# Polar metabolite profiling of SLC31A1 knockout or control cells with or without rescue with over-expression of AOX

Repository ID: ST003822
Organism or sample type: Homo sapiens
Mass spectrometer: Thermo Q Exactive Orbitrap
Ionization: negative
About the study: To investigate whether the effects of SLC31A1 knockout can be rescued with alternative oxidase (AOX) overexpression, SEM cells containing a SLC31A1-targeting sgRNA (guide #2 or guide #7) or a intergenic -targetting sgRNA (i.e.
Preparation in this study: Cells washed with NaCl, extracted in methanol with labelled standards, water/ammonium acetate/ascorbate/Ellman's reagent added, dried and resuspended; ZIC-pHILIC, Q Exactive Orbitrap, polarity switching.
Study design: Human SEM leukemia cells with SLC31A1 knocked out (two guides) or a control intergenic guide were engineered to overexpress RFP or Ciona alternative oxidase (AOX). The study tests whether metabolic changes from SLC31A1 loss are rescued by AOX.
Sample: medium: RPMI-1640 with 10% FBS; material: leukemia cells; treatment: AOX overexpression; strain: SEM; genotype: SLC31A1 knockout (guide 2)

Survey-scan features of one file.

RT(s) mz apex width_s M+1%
148 136.060 2.3e6 17 -
150 170.002 5.3e6 15 7
150 94.981 3.3e6 8 -
153 161.989 2.1e6 78 -
154 148.994 5.6e7 78 8
154 120.999 1.6e7 78 5
154 147.020 3.2e6 50 -
157 193.008 1.7e7 189 -
157 222.982 1.5e7 59 9
157 446.972 1.3e7 55 18
157 179.996 5.4e6 76 -
157 164.989 4.4e6 110 9
157 122.007 3.0e6 66 -
159 150.990 2.5e6 76 -
163 178.992 7.1e7 76 -
163 150.002 5.3e6 78 -
163 180.988 3.3e6 70 -
165 138.020 2.3e6 60 -
166 94.981 3.5e6 17 -
171 381.970 1.7e6 28 -
176 410.961 3.2e6 24 16
180 110.991 2.1e6 8 -
180 170.010 1.6e6 25 9
182 458.909 1.4e7 28 -
182 460.905 2.4e6 27 18
183 94.981 3.2e6 6 -
184 124.994 2.8e6 10 -
184 147.020 2.8e6 9 -
184 459.912 2.6e6 27 -
185 365.975 4.4e6 31 -
187 110.991 3.9e6 9 -
191 426.938 1.4e8 31 17
192 292.965 9.3e6 49 13
192 153.993 3.5e6 13 -
193 186.957 5.9e6 56 -
194 338.958 7.5e6 31 15
195 228.951 8.8e6 48 -
195 185.965 4.8e6 49 6
196 154.963 2.8e7 66 8
196 126.968 1.2e7 56 -
196 135.056 7.6e6 19 -
196 291.957 1.7e6 22 -
197 184.961 6.2e7 59 -
197 153.993 4.5e6 7 -
197 394.987 2.0e6 6 -
197 123.999 1.6e6 9 -
199 129.019 1.6e7 10 4
199 124.994 6.0e6 15 -
199 111.009 1.9e6 18 -
200 101.024 2.2e6 13 -
202 110.991 1.5e7 12 -
202 822.914 3.8e6 58 -
202 382.948 3.0e6 55 24
205 257.959 2.4e6 8 -
205 153.993 7.1e6 6 -
205 99.009 2.1e6 16 -
206 257.963 2.5e6 7 -
208 197.977 2.0e6 6 -
208 618.958 1.9e6 12 34
209 257.953 5.4e6 13 -
209 394.924 4.9e6 6 -
209 153.993 8.7e6 4 -
209 142.963 2.0e6 46 -
209 257.866 1.7e6 9 -
212 258.010 5.0e6 15 -
212 106.996 3.2e6 13 -
212 289.954 2.6e6 51 -
212 94.996 2.3e6 12 -
212 153.067 1.9e6 19 -
212 138.968 1.9e6 28 -
212 215.988 1.7e6 15 -
214 197.481 2.5e6 7 -
214 395.179 2.0e6 8 -
215 110.991 2.2e7 7 -
215 306.967 2.6e6 15 -
215 156.959 2.6e6 62 -
215 175.982 1.7e6 12 -
215 243.985 1.7e6 7 -
217 153.993 1.0e7 7 -
217 175.486 2.9e6 9 -
217 177.979 2.0e6 9 -
218 394.759 2.6e6 13 -
220 94.996 2.9e6 7 -
220 197.977 1.9e6 7 -
221 106.996 4.3e6 6 -
221 154.996 2.4e6 15 -
223 110.991 2.5e7 7 -
223 168.046 1.7e6 19 -
224 153.993 9.8e6 7 20
226 307.002 3.0e6 22 -
226 138.968 1.8e6 10 -
227 394.924 6.4e6 17 -
227 257.963 5.9e6 15 -
227 106.996 4.0e6 9 -
227 123.056 1.6e6 28 -
228 395.036 2.7e6 6 -
228 258.095 3.8e6 3 -
228 139.985 2.2e6 28 -
228 395.180 2.2e6 3 -
228 229.016 1.7e6 7 -
